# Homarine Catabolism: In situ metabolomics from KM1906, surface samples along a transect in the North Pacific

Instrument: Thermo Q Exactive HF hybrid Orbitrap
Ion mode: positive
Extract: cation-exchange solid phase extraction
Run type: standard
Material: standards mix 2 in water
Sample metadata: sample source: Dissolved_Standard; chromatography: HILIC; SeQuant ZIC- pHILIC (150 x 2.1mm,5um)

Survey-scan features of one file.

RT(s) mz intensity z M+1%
273 135.117 2.9e4 - -
273 437.374 2.9e4 - -
273 186.185 2.7e4 - -
273 123.081 2.7e4 - -
273 199.054 2.5e4 - -
274 313.144 1.8e5 - -
274 169.002 6.2e4 - -
274 155.082 5.2e4 - -
274 371.082 4.9e4 - -
274 100.040 3.5e4 - -
274 163.148 3.3e4 - -
274 110.072 2.9e4 - -
274 742.395 2.8e4 - -
274 145.979 2.7e4 - -
274 292.014 4.2e4 - -
274 155.107 3.8e4 - -
274 297.243 3.7e4 - -
274 166.966 2.8e4 - -
274 211.097 2.4e4 - -
275 461.182 6.7e4 - -
275 401.004 6.2e4 - -
275 424.080 5.5e4 - -
275 340.349 4.1e4 - -
275 359.205 3.9e4 - -
275 663.455 3.8e4 - -
275 294.100 3.6e4 - -
275 81.071 2.6e4 - -
275 109.065 2.6e4 - -
275 128.018 2.6e4 - -
275 381.195 2.5e4 - -
276 372.078 1.6e5 - -
276 518.085 9.8e4 - -
276 183.102 3.2e4 - -
276 147.055 3.1e4 - -
276 447.348 2.7e4 - -
276 278.212 2.4e4 - -
277 91.042 7.4e4 - -
277 120.064 6.9e4 - -
277 262.012 3.8e4 - -
277 304.248 3.5e4 - -
277 709.515 3.2e4 - -
277 239.149 2.9e4 - -
277 564.147 2.8e4 - -
277 155.118 2.8e4 - -
277 242.175 2.7e4 - -
277 428.276 2.5e4 - -
278 157.134 6.0e4 - -
278 213.160 3.0e4 - -
278 261.243 2.9e4 - -
278 234.919 2.8e4 - -
278 181.122 2.5e4 - -
279 137.059 9.4e4 - -
279 119.036 8.3e4 - -
279 251.991 3.2e4 - -
279 169.122 2.8e4 - -
279 147.081 2.6e4 - -
279 88.051 2.5e4 - -
280 106.029 8.6e4 - -
280 227.294 4.0e4 - -
280 357.040 2.8e4 - -
281 97.048 4.4e4 - -
281 356.280 3.7e4 - -
281 166.087 2.8e4 - -
281 202.144 2.7e4 - -
282 89.060 3.3e4 - -
283 142.159 3.3e4 - -
283 312.041 3.2e4 - -
283 447.156 2.8e4 - -
283 193.134 2.5e4 - -
283 131.082 2.5e4 - -
283 185.117 2.4e4 - -
284 236.114 3.8e4 - -
284 227.971 3.1e4 - -
284 262.144 2.9e4 - -
285 89.072 4.7e4 - -
285 233.112 4.4e4 - -
285 196.023 4.1e4 - -
285 262.012 3.8e4 - -
285 284.295 3.2e4 - -
285 235.137 2.6e4 - -
285 140.986 2.5e4 - -
285 210.029 2.4e4 - -
285 78.035 7.9e4 - -
285 302.991 5.5e4 - -
285 140.107 4.9e4 - -
285 107.050 3.0e4 - -
285 123.081 2.4e4 - -
286 60.058 3.0e4 - -
286 211.108 2.9e4 - -
286 215.164 2.8e4 - -
286 180.102 2.8e4 - -
286 332.149 2.5e4 - -
287 258.279 2.6e4 - -
288 344.299 3.0e4 - -
290 432.388 3.8e4 - -
290 123.117 2.7e4 - -
290 154.123 2.6e4 - -
291 136.994 1.6e5 - -
291 286.213 3.8e4 - -
291 129.102 2.7e4 - -
